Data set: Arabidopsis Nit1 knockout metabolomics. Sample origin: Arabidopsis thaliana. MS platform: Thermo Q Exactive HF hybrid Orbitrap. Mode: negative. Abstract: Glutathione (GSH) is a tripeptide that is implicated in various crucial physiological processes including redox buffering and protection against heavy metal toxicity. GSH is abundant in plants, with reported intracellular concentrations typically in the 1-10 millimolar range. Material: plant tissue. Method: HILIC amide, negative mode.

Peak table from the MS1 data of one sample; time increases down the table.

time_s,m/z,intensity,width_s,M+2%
280,381.0832,4.4e5,3,-
280,68.9969,4.0e5,7,-
280,67.0176,4.0e5,8,-
280,503.1966,3.4e5,3,-
280,86.7579,3.2e5,4,-
280,185.0085,3.0e5,3,-
280,303.0363,2.9e5,3,-
280,170.9928,2.7e5,3,-
280,122.9747,4.2e6,9,-
280,83.0126,3.4e6,6,-
280,430.1216,2.9e6,3,9
280,101.0233,2.2e6,6,-
280,208.9855,2.0e6,6,-
280,163.0063,1.7e6,3,-
280,115.0026,1.6e6,8,-
280,96.9589,1.4e6,2,-
280,400.9453,1.4e6,5,8
280,73.0282,1.3e6,6,-
280,116.9274,1.3e6,10,-
280,87.0075,1.2e6,6,-
280,390.0367,1.1e6,3,-
280,287.0047,1.1e6,4,-
280,119.0272,1.0e6,7,-
280,447.9597,9.0e5,3,-
280,275.0413,9.0e5,5,-
280,322.0783,7.0e5,6,-
280,355.0345,6.9e5,3,-
280,210.9827,6.4e5,6,-
280,480.1020,5.4e5,2,-
280,227.0561,5.2e5,5,-
280,315.0033,5.2e5,8,-
280,119.0299,4.7e5,7,-
280,130.9975,4.4e5,3,-
280,140.9853,3.9e5,4,-
280,289.0205,3.6e5,3,-
280,311.1690,3.5e5,5,-
280,517.2117,3.4e5,2,-
280,288.9875,3.4e5,2,-
280,272.9344,3.3e5,20,-
280,331.9483,3.0e5,2,-
280,297.1016,2.8e5,4,-
281,155.0341,5.0e5,4,-
281,151.0061,4.9e5,4,-
281,359.0990,4.3e5,5,-
281,259.1190,3.1e5,3,-
281,166.9954,2.8e5,3,-
282,143.0020,5.0e5,5,-
282,88.0392,3.2e5,5,-
282,115.0693,1.2e6,2,-
282,227.0095,4.1e5,7,-
282,164.8354,2.7e5,4,-
283,130.0499,1.4e6,7,-
283,101.0233,1.3e6,4,-
283,284.0778,3.4e5,4,-
283,237.0403,3.5e6,3,-
283,330.0834,1.2e6,6,-
283,115.0694,1.2e6,3,-
283,521.2036,8.5e5,3,-
283,281.0880,8.5e5,6,-
283,96.9589,7.4e5,2,-
283,414.1046,4.9e5,5,-
283,399.0938,4.9e5,4,-
283,122.0237,4.2e5,6,-
283,305.0880,3.9e5,4,-
283,567.2094,3.3e5,10,-
284,347.0987,4.9e5,4,-
284,301.0931,2.9e5,6,-
284,87.0075,5.4e5,6,-
285,315.8849,1.5e6,4,60
285,351.8617,1.5e6,4,-
285,353.8587,1.4e6,4,29
285,222.0770,8.6e5,5,-
285,197.8075,7.9e5,4,-
285,195.8105,5.8e5,4,-
285,458.1527,5.4e5,3,-
285,369.1194,4.6e5,3,-
285,556.0670,3.8e5,2,-
285,283.0860,3.8e5,5,-
285,199.8046,3.5e5,4,-
285,289.0680,6.1e5,5,-
285,74.9898,3.1e5,5,-
286,214.8797,8.6e5,4,-
286,162.8383,7.9e5,7,-
286,189.8576,7.4e5,4,-
286,187.8605,1.2e6,4,-
286,213.0782,3.7e5,61,-
286,216.8768,3.0e5,4,-
287,83.0126,1.8e6,2,-
287,132.8668,1.6e6,3,-
287,243.0623,1.5e6,6,-
287,101.0232,1.4e6,2,-
287,194.9964,1.2e6,4,-
287,134.8640,1.0e6,3,-
287,565.1936,5.9e5,3,-
287,393.1771,4.0e5,6,-
287,379.0693,3.7e5,2,-
287,189.0035,3.7e5,2,-
287,345.1194,3.4e5,6,-
287,245.0070,3.3e5,2,-
287,399.0939,3.0e5,2,-
287,291.0841,2.9e5,4,-
287,312.0954,6.1e5,5,-
287,197.0563,4.6e5,2,-
287,379.1250,4.6e5,7,-
287,136.8622,4.1e5,2,-
287,143.0001,3.1e5,3,-
287,272.0264,2.8e5,5,-
288,327.1300,5.0e5,6,-
288,113.9903,3.1e5,10,-
288,306.0580,2.9e5,3,-
288,101.0232,1.2e6,4,-
288,124.9869,5.3e5,3,-
288,146.9377,4.9e5,29,-
288,179.0555,4.5e5,7,-
289,91.0025,2.1e6,6,-
289,121.0284,8.6e5,2,-
290,100.0028,9.3e5,2,-
290,228.0836,3.3e5,8,-
291,115.0025,8.4e5,2,-
291,208.9855,2.9e6,5,28
291,385.1509,2.7e6,3,4
291,147.0653,2.5e6,6,-
291,91.0026,2.0e6,3,-
291,339.0937,1.4e6,6,-
291,444.1373,1.2e6,2,-
291,304.0678,1.2e6,7,-
291,100.0028,1.1e6,3,-
291,124.9870,6.4e5,5,-
291,325.0781,6.1e5,5,-
291,179.0378,5.4e5,5,-
291,173.0500,4.8e5,5,-
291,173.0013,4.3e5,4,-
291,277.0203,3.3e5,4,-
291,254.0671,3.0e5,3,-
291,389.1247,3.0e5,3,-
291,105.0182,2.9e5,6,-
291,158.0450,2.7e5,8,-
291,226.1083,2.7e5,6,-
291,353.1091,2.7e5,6,-
292,85.0283,2.9e6,3,-
292,311.1352,2.1e6,6,-
292,133.0496,1.1e6,3,-
292,349.0306,7.4e5,7,-
292,87.0075,7.2e5,3,-
292,174.0161,4.8e5,5,-
292,172.9682,3.1e5,8,-
292,143.0029,2.8e5,9,-
293,321.0829,4.6e5,4,-
293,551.1780,3.0e6,5,6
293,133.0496,1.0e6,3,-
293,122.0318,7.3e5,2,-
293,291.0726,6.2e5,5,-
293,161.0811,4.2e5,6,-
295,115.0026,1.8e6,4,-
295,335.9858,1.4e6,3,8
295,100.0028,9.8e5,2,-
295,577.1574,3.1e6,4,7
295,71.0126,3.1e6,2,-
295,117.0182,2.2e6,2,-
295,429.0680,1.8e6,3,3
295,352.1043,4.1e5,6,-
295,640.1537,3.2e5,4,-
295,623.1632,2.8e5,3,-
296,469.0817,3.2e5,4,-
296,239.0772,2.6e6,5,-
297,165.0761,3.1e5,5,-
297,139.0503,2.8e5,5,-
297,71.0126,3.6e6,6,-
297,381.0318,1.9e6,3,3
297,416.1061,1.7e6,4,9
297,83.0126,1.0e6,5,-
297,163.0240,6.0e5,31,-
297,139.0059,5.3e5,1,-
298,122.9747,1.2e6,6,-
298,351.9808,6.9e5,3,-
298,414.0354,5.9e5,4,-
298,430.1216,5.9e5,3,-
298,288.9298,4.9e5,3,-
298,329.0190,3.2e5,2,-
299,101.0232,7.5e5,3,-
299,341.9962,4.4e5,4,-
300,87.0075,5.9e5,2,-
300,309.1196,3.2e5,5,-
300,224.0233,2.0e6,6,-
300,173.0448,3.8e5,14,-
300,96.9589,3.6e5,2,-
300,625.2155,4.9e5,3,-
300,119.0299,3.3e5,3,-
301,119.0271,6.6e5,3,-
301,556.0665,3.6e5,2,-
301,197.8075,1.8e6,3,-
301,195.8104,1.6e6,3,-
301,351.8617,1.4e6,2,-
301,353.8587,1.4e6,2,-
301,315.8848,1.4e6,2,-
301,83.0126,9.3e5,2,-
301,199.8046,8.3e5,3,-
301,317.8818,7.7e5,2,-
301,87.0075,7.1e5,2,-
301,162.8382,6.3e5,3,-
301,355.8554,4.0e5,3,-
301,480.1011,3.0e5,3,-
302,551.1780,2.6e6,4,6
302,101.0232,8.5e5,4,-
302,355.1040,5.1e5,5,-
303,121.0284,1.2e6,5,-
303,242.0154,9.7e5,11,-
303,83.0126,9.3e5,3,-
303,205.9939,3.7e5,11,-
303,75.0075,5.7e5,2,-
303,614.1737,4.4e5,4,-
305,224.0047,6.7e5,12,-
305,103.0025,2.6e6,6,-
305,91.0025,2.0e6,7,-
305,399.1698,1.9e6,4,5
305,132.8668,1.9e6,6,-
305,277.0204,1.6e6,4,-
305,134.8640,1.4e6,5,-
305,75.0075,1.3e6,3,-
305,381.1155,9.1e5,3,-
305,144.0010,8.3e5,5,-
305,354.0967,6.6e5,2,-
305,136.8622,6.5e5,5,-
305,214.9962,5.9e5,8,-
305,581.1888,5.2e5,4,-
305,339.0726,4.3e5,3,-
305,433.2084,3.5e5,8,-
306,156.0657,1.4e6,5,-
306,83.0126,1.0e6,2,-
306,640.1535,8.7e5,3,-
306,114.0549,4.7e5,5,-
306,422.1311,3.0e5,3,-
306,623.1633,2.9e5,3,-
306,577.1574,3.0e6,3,6
306,91.0024,1.7e6,2,-
306,318.1197,1.2e6,5,-
306,91.0026,2.1e6,4,-
307,406.1359,4.0e5,4,-
307,83.0126,8.6e5,10,-
307,281.0702,6.8e5,4,-
308,297.1193,2.9e6,4,-
308,261.0255,2.2e6,5,-
308,214.8797,2.1e6,17,-
308,241.8989,7.0e5,11,-
308,216.8768,6.3e5,17,-
308,112.9869,3.9e6,3,-
308,319.0309,3.7e5,3,-
308,414.1048,2.8e5,3,-
309,315.8848,2.7e6,4,60
309,197.8075,2.6e6,4,-
309,195.8104,2.1e6,5,-
309,351.8616,1.7e6,10,90
309,199.8046,1.2e6,5,-
309,559.0170,4.5e5,4,-
309,100.9325,8.7e5,10,-
309,542.0511,6.8e5,2,-
309,241.0024,6.5e5,3,-
309,320.9594,5.3e5,3,-
309,315.0119,5.0e5,3,-
309,141.8671,3.6e5,14,-
309,95.9511,3.6e5,4,-
309,446.0469,3.5e5,4,-
309,319.8789,3.0e5,4,-
309,98.9547,2.7e5,4,-
310,421.1655,6.0e5,3,-
310,355.8555,4.4e5,12,-
310,165.0761,2.8e5,7,-
311,239.0772,4.6e5,5,-
312,72.9918,3.1e5,2,-
312,112.9869,3.3e6,10,-
312,96.9590,2.7e6,3,-
312,487.1251,1.9e6,3,6
312,85.0283,1.5e6,4,-
312,101.0232,6.2e5,4,-
312,301.0204,5.8e5,5,-
313,71.0126,1.9e6,10,-
313,322.0935,9.7e5,6,-
313,189.0035,7.5e5,5,-
313,457.2086,4.8e5,3,-
313,250.0756,2.9e5,3,-
313,87.0075,2.4e6,4,-
313,91.0025,2.0e6,3,-
313,209.0664,3.8e5,5,-
313,311.1351,3.8e5,8,-
314,494.0801,3.3e6,3,-
314,449.0810,3.4e5,3,-
315,187.8604,2.7e6,15,-
315,91.0025,1.9e6,3,-
315,189.8575,1.8e6,15,-
316,160.8412,1.5e6,12,-
316,241.0023,1.1e6,2,-
316,100.9324,1.0e6,11,-
316,575.0332,5.4e5,3,-
316,119.2659,3.0e6,3,-
316,119.2687,1.6e6,3,-
316,162.8382,1.4e6,12,-
316,315.0119,1.3e6,2,-
316,320.9595,9.5e5,2,-
316,194.9270,9.0e5,2,-
316,169.0400,8.9e5,3,-
316,95.9510,8.3e5,2,-
316,446.0465,8.3e5,2,-
316,379.9428,7.0e5,2,-
316,119.5167,5.7e5,2,-
316,98.9547,5.3e5,2,-
316,474.0803,5.3e5,2,-
316,63.5035,4.3e5,30,-
316,164.8353,4.1e5,15,-
316,134.8936,3.4e5,4,-
316,115.9196,3.2e5,33,-
316,119.5195,3.1e5,3,-
316,223.0280,3.0e5,3,-
316,119.7650,2.8e5,2,-
317,395.1927,6.6e5,6,-
317,111.0077,3.3e6,4,-
317,191.8546,3.5e5,13,-
317,185.0173,3.4e5,5,-
318,302.0884,5.0e5,3,-
318,475.1461,3.7e5,7,-
318,347.0259,3.8e6,7,-
318,96.9589,2.0e6,2,-
318,71.0126,1.7e6,4,-
318,365.0365,1.4e6,7,-
318,132.8668,8.3e5,4,-
318,122.9747,6.4e5,3,-
319,91.0025,2.1e6,5,-
320,111.0076,3.9e6,7,-
320,360.2397,3.2e5,4,-
320,327.1089,1.6e6,4,-
320,554.3472,1.2e6,3,-
321,87.0075,6.5e5,6,-
321,383.0473,3.6e5,7,-
322,132.8668,9.3e5,2,-
322,133.0131,5.7e5,1,-
322,112.9869,2.8e6,5,-
322,71.0125,1.5e6,22,-
322,85.0283,1.3e6,8,-
322,116.9274,6.4e5,21,-
322,311.1352,3.0e5,5,-
322,292.0831,2.9e5,4,-
323,325.1144,1.1e6,4,-
323,554.3471,7.0e5,3,-
323,83.0126,5.0e5,20,-
323,400.0745,4.8e5,3,-
324,363.0741,5.6e5,3,-
324,122.9747,5.4e5,9,-
324,194.0488,4.6e5,3,-
324,119.0339,3.6e5,11,-
324,170.9962,2.8e5,4,-
324,492.1044,2.4e6,2,14
325,89.0232,4.4e5,34,-
325,441.1439,2.9e5,3,-
325,72.9918,2.8e5,11,-
325,248.0800,5.5e5,3,-
325,189.0334,3.1e5,6,-
326,115.0025,1.9e6,6,-
326,149.0233,1.4e6,6,-
326,179.0707,1.4e6,6,-
326,84.7694,1.2e6,5,-
326,164.0469,1.0e6,6,-
326,531.0999,9.3e5,6,-
326,121.0284,5.4e5,8,-
326,679.1532,5.1e5,4,-
326,323.0415,2.7e5,4,-
327,84.7677,2.1e6,6,-
327,438.9979,6.6e5,7,-
327,85.0186,3.6e5,6,-
328,297.1194,4.1e6,4,3
328,96.9589,2.8e6,1,-
328,437.0398,7.4e5,2,-
328,385.1543,4.0e5,3,-
329,319.0940,5.5e5,4,-
329,307.0843,3.9e5,3,-
329,533.1667,3.1e5,3,-
329,151.0252,4.1e5,4,-
330,96.9589,2.9e6,2,-
330,424.0531,1.3e6,4,-
330,197.8074,8.1e5,3,-
330,499.9149,4.9e5,3,-
330,501.9117,4.4e5,3,-
330,160.8412,3.1e5,5,-
331,514.0195,1.1e6,2,18
331,108.5153,6.7e5,4,-
331,195.8104,5.6e5,3,-
331,315.8847,4.5e5,3,-
331,353.8589,3.6e5,3,-
331,108.5177,3.5e5,4,-
331,162.8382,3.5e5,3,-
331,96.9589,1.9e6,1,-
331,85.0283,9.1e5,7,-
331,100.9324,8.0e5,7,-
331,351.8614,3.8e5,3,-
331,199.8045,3.6e5,3,-
332,134.8936,3.0e5,4,-
332,114.0298,2.6e6,3,-
332,158.0332,4.8e5,3,-
332,140.0092,3.5e5,3,-
333,97.0032,1.7e6,4,4
333,250.0722,1.5e6,2,-
333,85.0283,9.2e5,2,-
